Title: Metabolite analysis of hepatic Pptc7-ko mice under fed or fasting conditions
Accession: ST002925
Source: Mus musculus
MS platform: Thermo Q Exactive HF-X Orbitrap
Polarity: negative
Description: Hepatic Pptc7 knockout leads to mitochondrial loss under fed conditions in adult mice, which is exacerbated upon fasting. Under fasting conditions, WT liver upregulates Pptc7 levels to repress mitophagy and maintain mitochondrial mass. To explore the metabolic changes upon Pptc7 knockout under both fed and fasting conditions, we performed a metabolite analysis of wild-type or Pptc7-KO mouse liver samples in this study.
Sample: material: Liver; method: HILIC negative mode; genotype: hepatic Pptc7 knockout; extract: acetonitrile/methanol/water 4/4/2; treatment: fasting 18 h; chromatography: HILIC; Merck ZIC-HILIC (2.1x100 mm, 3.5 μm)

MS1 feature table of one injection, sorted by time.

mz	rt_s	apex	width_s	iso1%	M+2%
197.9859	664	8.8e5	6	-	-
358.0366	664	8.7e5	3	-	-
390.8595	664	6.6e5	3	-	-
160.0230	665	3.3e6	4	-	-
129.0185	665	1.9e6	4	-	-
259.9870	665	1.7e6	7	-	-
351.1056	665	8.3e5	3	-	-
85.0286	665	7.9e5	4	-	-
439.5665	665	4.3e6	3	33	-
334.0269	665	4.0e6	6	12	6
298.0699	665	3.2e6	3	10	-
220.0280	665	2.2e6	4	-	-
202.0174	665	2.1e6	5	-	-
412.0043	665	1.9e6	4	24	-
214.0484	665	1.6e6	4	-	-
469.5498	665	1.3e6	3	-	-
242.0646	665	6.9e5	5	-	-
98.0602	666	5.7e6	5	7	-
343.1124	666	4.3e6	3	14	-
175.0241	666	2.9e6	5	-	-
283.0493	666	1.8e6	5	-	-
303.0837	666	1.4e6	5	-	-
198.0171	666	1.2e6	6	-	-
143.0341	666	1.1e6	5	-	-
365.0942	666	1.0e6	3	-	-
335.1572	666	7.3e5	2	-	-
161.0579	666	3.5e6	5	-	-
114.0552	666	2.8e6	6	-	-
96.0446	666	1.2e6	3	-	-
91.0292	666	9.4e5	3	-	-
159.5653	666	9.4e5	5	-	-
160.5581	666	8.6e5	4	-	-
271.0574	667	6.2e6	5	11	-
185.0561	667	8.4e5	5	-	-
96.0082	667	7.6e5	5	-	-
155.0455	667	6.6e5	3	-	-
189.0764	668	2.6e6	5	-	-
332.1716	668	2.5e6	5	21	-
420.9962	668	2.3e6	3	-	-
203.0670	668	2.3e6	5	-	-
506.0800	668	2.2e6	3	14	-
280.0231	668	1.8e6	5	-	-
129.0549	668	1.1e6	7	-	-
484.0977	668	1.1e6	3	-	-
613.1040	668	8.4e5	2	-	-
203.0923	668	7.7e5	5	-	-
670.0924	668	6.7e5	4	-	-
288.1819	668	6.5e5	5	-	-
707.0323	668	3.8e6	3	22	-
322.6512	668	1.5e6	4	-	-
323.4013	668	1.3e6	4	-	-
669.0468	668	9.0e5	3	-	-
349.0257	668	7.4e5	2	-	-
422.9542	669	6.3e6	3	22	-
345.0107	669	2.8e6	3	-	-
113.9358	669	1.4e6	3	-	-
211.0010	669	1.3e6	4	-	-
405.0320	669	1.2e6	3	-	-
504.9799	669	1.1e6	3	-	-
427.0020	669	7.6e5	3	-	-
275.0235	669	6.9e5	3	-	-
496.9944	669	6.1e6	3	19	-
588.0757	669	5.4e6	3	22	-
239.0231	669	5.1e6	3	-	-
556.9612	669	3.2e6	3	29	-
574.9717	669	2.9e6	3	26	-
435.0213	669	2.2e6	3	-	-
118.0501	669	8.9e5	10	-	-
422.5294	669	8.4e5	2	-	-
582.9578	669	7.4e5	3	-	-
274.0931	669	6.7e5	3	-	-
538.9503	669	6.6e5	6	-	-
154.0615	670	5.9e6	14	-	-
208.9343	670	4.4e6	3	-	-
235.9535	670	4.4e6	3	-	-
269.0338	670	2.6e6	4	-	-
210.9313	670	2.0e6	3	-	-
91.0292	670	1.3e6	4	-	-
652.9503	670	1.3e6	3	-	-
171.0404	670	1.1e6	6	-	-
272.0540	670	8.9e5	3	-	-
313.9312	670	8.5e5	2	-	-
634.9384	670	6.9e5	2	-	-
326.9068	670	6.6e6	3	14	11
344.9174	670	6.3e6	3	17	10
272.8834	670	4.7e6	6	-	-
284.9506	670	4.4e6	2	-	-
267.9393	670	4.4e6	3	20	-
210.9102	670	3.6e6	3	-	-
268.9368	670	3.3e6	3	-	-
295.0338	670	2.8e6	3	-	-
440.9054	670	2.4e6	3	-	-
248.9293	670	1.9e6	3	-	-
192.9110	670	1.7e6	13	-	-
304.1038	670	1.4e6	3	-	-
373.0110	670	1.3e6	3	-	-
131.0454	670	1.3e6	4	-	-
430.8359	670	1.0e6	3	-	-
422.8954	670	1.0e6	3	-	-
474.8429	670	9.5e5	3	-	-
396.8650	670	9.4e5	4	-	-
404.8842	670	9.4e5	3	-	-
132.9140	670	9.1e5	3	-	-
273.8832	670	8.6e5	5	-	-
262.0571	670	7.9e5	4	-	-
502.0107	670	7.6e5	4	-	-
414.8761	670	6.4e5	3	-	-
370.8689	671	5.0e6	5	28	24
336.8987	671	4.8e6	7	25	14
282.9448	671	4.8e6	2	-	-
189.9616	671	4.6e6	3	-	-
494.9885	671	3.2e6	4	16	-
342.9116	671	2.7e6	3	-	-
156.9357	671	1.7e6	4	-	-
335.9022	671	1.3e6	5	-	-
222.9776	671	1.2e6	3	-	-
170.9514	671	1.2e6	3	-	-
279.5666	671	1.2e6	4	-	-
276.9316	671	9.4e5	26	-	-
554.9551	671	9.0e5	4	-	-
290.9945	671	8.7e5	5	-	-
622.9926	671	8.2e5	3	-	-
598.0014	671	6.5e5	3	-	-
601.0099	672	5.7e6	4	16	-
195.9054	672	5.2e6	13	10	-
492.0671	672	3.6e6	3	13	-
236.9878	672	3.4e6	7	-	-
386.9839	672	2.9e6	4	-	-
293.8912	672	2.7e6	5	-	-
209.0301	672	2.0e6	9	-	-
140.9604	672	1.9e6	3	-	-
312.8989	672	1.8e6	5	17	-
196.9030	672	1.8e6	13	-	-
294.8881	672	1.7e6	5	17	-
313.0602	672	1.5e6	3	-	-
260.0778	672	1.4e6	4	-	-
296.0447	672	1.2e6	3	-	-
235.9915	672	9.7e5	7	-	-
258.9212	672	8.7e5	8	-	-
200.9935	672	7.7e5	3	-	-
231.1349	672	6.9e5	4	-	-
290.0884	672	6.7e6	3	12	-
657.0055	672	6.3e6	3	17	-
113.0235	672	5.7e6	3	-	-
175.0242	672	5.5e6	3	7	-
311.9018	672	2.8e6	5	-	-
300.5027	672	2.2e6	4	35	-
252.9148	672	2.0e6	4	-	-
201.0251	672	1.7e6	26	-	-
152.0016	672	1.6e6	8	-	-
340.9969	672	1.2e6	3	-	-
99.0078	672	9.2e5	4	-	-
254.9912	672	8.8e5	2	-	-
274.8805	672	8.3e5	6	-	-
379.9857	672	7.9e5	3	-	-
85.0286	672	7.6e5	4	-	-
521.4983	672	6.9e5	3	-	-
135.0291	673	4.4e6	11	-	-
485.9893	673	3.9e6	3	20	-
166.0174	673	3.2e6	8	-	-
337.0555	673	1.9e6	4	-	-
467.9774	673	1.6e6	3	-	-
276.9788	673	1.3e6	3	-	-
525.9820	673	1.1e6	4	-	-
659.9560	673	1.1e6	3	-	-
463.9782	673	9.7e5	3	-	-
353.0394	673	7.8e5	3	-	-
308.0813	673	7.8e5	5	-	-
563.9666	673	6.8e5	3	-	-
350.0574	673	6.8e5	2	-	-
246.0619	673	3.2e6	4	-	-
165.0399	673	2.3e6	7	-	-
199.0009	673	1.5e6	4	-	-
91.0292	673	1.2e6	2	-	-
228.0512	673	1.2e6	3	-	-
312.8559	673	9.9e5	4	-	-
452.0864	673	9.6e5	5	-	-
213.0168	673	8.7e5	8	-	-
135.9702	673	8.6e5	26	-	-
408.0111	673	8.5e5	4	-	-
314.9656	673	7.7e5	8	-	-
98.0238	673	6.4e5	4	-	-
135.9443	673	6.4e5	6	-	-
87.0078	674	1.7e6	25	-	-
309.8561	674	6.7e5	4	-	-
187.1083	674	2.7e6	4	-	-
502.9951	674	1.7e6	4	-	-
364.5084	674	7.9e5	4	-	-
342.9662	674	7.3e5	3	-	-
407.0068	675	2.5e6	4	-	-
369.0218	675	1.0e6	3	-	-
355.5030	675	7.1e5	4	-	-
205.0351	675	2.4e6	7	10	-
652.0477	675	1.3e6	4	19	-
234.0018	675	6.8e5	4	-	-
146.0815	676	3.6e6	4	-	-
519.0539	676	2.8e6	3	15	-
261.0018	676	1.6e6	4	-	-
196.8946	676	1.1e6	5	-	-
253.0096	676	3.7e6	4	-	-
462.9544	676	3.6e6	3	-	-
480.9645	676	2.7e6	3	-	-
365.0020	676	2.4e6	3	-	-
420.9978	676	2.0e6	3	-	-
271.9318	676	1.8e6	4	15	-
540.9315	676	1.7e6	3	18	-
523.1687	676	1.6e6	4	27	-
332.1119	676	1.6e6	4	-	-
305.0280	676	1.6e6	4	-	-
538.9803	676	1.5e6	2	-	-
268.9743	676	1.5e6	3	-	-
274.9805	676	1.5e6	4	-	-
408.9223	676	1.4e6	3	-	-
504.9101	676	1.4e6	3	-	-
495.0430	676	1.3e6	5	-	-
522.9210	676	1.2e6	3	-	-
250.9729	676	1.2e6	3	-	-
236.0235	676	7.8e5	6	-	-
486.8998	676	7.6e5	3	-	-
249.2357	676	6.7e5	4	-	-
96.9687	677	5.5e6	6	-	-
213.9611	677	3.2e6	5	-	-
152.9951	677	2.7e6	4	-	-
290.9402	677	2.5e6	5	-	-
334.9470	677	2.3e6	4	-	-
430.9350	677	1.4e6	4	-	-
308.9504	677	1.4e6	4	-	-
91.0292	677	1.2e6	6	-	-
341.0045	677	1.2e6	2	37	-
400.9716	677	1.1e6	3	-	-
352.9580	677	9.4e5	4	-	-
333.9506	677	7.1e5	4	-	-
363.0339	677	7.0e5	4	-	-
168.9902	678	5.6e6	3	-	-
327.9608	678	5.6e6	6	-	-
246.9680	678	3.9e6	3	-	-
328.9570	678	3.7e6	5	-	-
386.9282	678	2.5e6	6	21	-
744.0852	678	2.1e6	3	24	-
174.9465	678	1.6e6	10	-	-
410.5273	678	1.4e6	3	30	-
610.1137	678	1.3e6	4	20	-
464.9054	678	7.9e5	4	-	-
394.9140	678	6.4e5	5	-	-
88.9871	678	6.5e6	3	-	-
102.0551	678	5.0e6	4	-	-
500.9268	678	3.0e6	3	26	15
378.0266	678	2.7e6	4	-	-
382.5296	678	1.7e6	4	-	-
482.9163	678	1.6e6	6	24	-
401.0256	678	1.4e6	3	-	-
401.5220	678	1.3e6	3	-	-
386.0627	678	1.2e6	3	-	-
248.7285	678	1.1e6	6	-	-
347.0587	678	1.1e6	4	-	-
171.1536	678	1.0e6	6	-	-
578.9038	678	9.1e5	3	-	-
460.9927	678	9.0e5	3	-	-
766.0665	678	8.8e5	2	-	-
266.9401	678	8.7e5	3	-	-
488.5044	678	7.1e5	3	53	-
324.9456	678	6.7e5	5	-	-
294.9936	678	6.5e5	3	-	-
219.0619	678	6.4e5	4	-	-
111.0079	679	2.5e6	6	-	-
351.0158	679	1.6e6	4	-	-
458.5216	679	9.2e5	5	-	-
115.0028	679	5.3e6	6	-	-
273.0383	679	4.1e6	3	10	-
211.0010	679	3.3e6	3	-	-
288.9789	679	1.5e6	3	-	-
154.8758	679	1.2e6	3	-	-
694.2220	679	1.2e6	3	44	-
132.9139	679	1.0e6	5	-	-
346.6073	679	1.0e6	3	38	-
133.1116	679	7.6e5	5	-	-
262.9533	679	6.9e5	3	-	-
138.9794	679	6.7e5	4	-	-
384.9669	680	6.6e6	3	12	5
116.9277	680	6.4e6	13	-	-
272.8834	680	3.9e6	9	-	-
402.9954	680	2.7e6	3	10	-
462.9447	680	1.7e6	3	18	-
406.0021	680	1.6e6	4	-	-
134.8939	680	1.3e6	11	-	-
402.9769	680	1.2e6	3	-	-
480.9545	680	1.0e6	3	-	-
558.9313	680	8.8e5	3	-	-
155.1246	680	8.5e5	5	-	-
311.0152	680	8.3e5	3	-	-
414.8759	680	7.9e5	9	26	-
464.0981	680	7.8e5	3	-	-
117.9278	680	7.4e5	9	-	-
210.9314	680	5.3e6	15	-	-
336.8988	680	4.4e6	16	21	-
465.9914	680	3.8e6	3	21	11
117.0185	680	3.7e6	10	-	-
388.0142	680	3.3e6	3	13	-
501.1318	680	1.5e6	3	22	-
396.8654	680	1.4e6	10	32	-
91.0292	680	1.3e6	19	-	-
543.9693	680	1.2e6	3	-	-
474.8429	680	1.2e6	10	-	-
209.9339	680	1.2e6	14	-	-
130.9565	680	1.1e6	16	-	-
140.0110	680	9.7e5	4	-	-
296.0518	680	8.7e5	3	-	-
168.0773	682	7.2e5	8	-	-
286.9122	683	4.6e6	12	-	-
288.9091	683	1.9e6	12	-	-
364.8894	683	8.8e5	11	31	64
234.9214	683	4.9e6	17	-	-
313.0445	683	4.2e6	4	9	-
430.8358	683	4.1e6	6	31	-
311.9018	683	3.8e6	14	-	-
293.8912	683	3.6e6	14	-	-
312.8990	683	2.5e6	13	-	-
236.9530	683	2.3e6	13	22	-
315.9272	683	2.1e6	11	-	-
412.8251	683	1.7e6	8	33	25
304.0610	683	1.7e6	4	-	-
550.7696	683	1.2e6	5	47	40
293.9454	683	1.0e6	16	-	-
352.8577	683	1.0e6	13	25	-
448.8465	683	9.7e5	8	32	29
653.1560	683	9.5e5	3	29	-
274.8805	683	9.5e5	16	-	-
509.8129	683	9.5e5	5	-	-
307.1149	683	8.3e5	4	-	-
490.8026	683	7.3e5	7	-	-
287.9116	683	6.8e5	12	-	-
510.8108	683	6.7e5	6	26	-
628.7473	683	6.4e5	4	53	44
292.9461	684	6.3e6	17	-	-
111.9463	684	4.0e6	2	-	-
326.0742	684	1.3e6	4	34	-
662.1585	684	1.3e6	4	26	14
330.5751	684	8.4e5	4	29	-
237.9503	684	1.6e6	13	-	-
156.9434	685	1.1e6	18	-	-
114.9354	685	7.3e5	28	-	-
79.9564	685	5.1e6	2	-	-
231.0275	685	8.7e5	8	-	-
220.0647	686	3.3e6	5	12	5
76.9691	686	8.6e5	20	-	-
123.9012	686	6.9e5	16	-	-
426.1623	686	6.8e5	4	-	-
252.4912	686	6.7e5	3	-	-
332.1717	686	6.6e5	5	24	-
505.9886	687	3.4e6	6	10	-
462.1111	687	1.7e6	5	24	-
101.0599	687	1.6e6	5	-	-
540.0885	687	1.0e6	5	28	14
167.0320	687	9.4e5	5	-	-
83.0493	687	9.3e5	5	-	-
229.0465	687	7.6e5	5	-	-
159.0656	687	7.5e5	6	-	-
527.9713	687	6.8e5	5	-	-
88.0395	687	1.7e6	29	-	-
247.0572	688	1.9e6	6	11	-
157.0052	688	1.5e6	71	-	-
243.0275	688	7.5e5	5	-	-
259.0225	689	4.8e6	4	8	-
467.0353	689	2.5e6	3	15	-
295.9204	689	8.9e5	11	-	-
391.9086	689	6.1e6	11	23	15
314.9303	689	3.1e6	11	-	-
294.8883	689	2.3e6	14	-	-
432.8327	689	1.0e6	12	-	-
234.9757	689	9.3e5	20	-	-
95.9793	689	9.2e5	28	-	-
294.9424	689	6.8e5	17	-	-
156.9978	690	4.5e6	54	-	-
508.8132	690	2.8e6	4	-	-
233.9780	690	1.3e6	17	-	-
140.9854	690	8.7e5	30	-	-
469.8858	691	1.7e6	5	32	19
155.9462	691	1.6e6	18	18	-
254.9611	691	1.1e6	14	-	-
76.9690	691	9.0e5	5	-	-
252.9877	691	9.0e5	3	-	-
373.8977	691	8.8e5	10	-	-
208.9847	691	7.5e5	2	-	-
263.4767	691	7.4e5	4	-	-
307.1149	691	1.1e6	4	-	-
310.9565	692	8.0e5	18	-	-
411.1287	692	2.1e6	3	38	-
275.0887	692	1.9e6	3	-	-
444.9881	692	1.1e6	3	-	-
350.8607	692	6.6e5	16	-	-
367.0104	693	5.6e6	2	11	-
518.0058	693	5.5e6	3	22	-
88.9871	693	5.1e6	3	-	-
400.0219	693	4.3e6	3	12	-
290.0996	693	4.2e6	2	-	-
195.9054	693	3.7e6	3	6	-
248.9837	693	3.6e6	2	-	-
261.0729	693	2.9e6	3	-	-
442.0597	693	2.5e6	2	-	-
111.0079	693	2.4e6	12	-	-
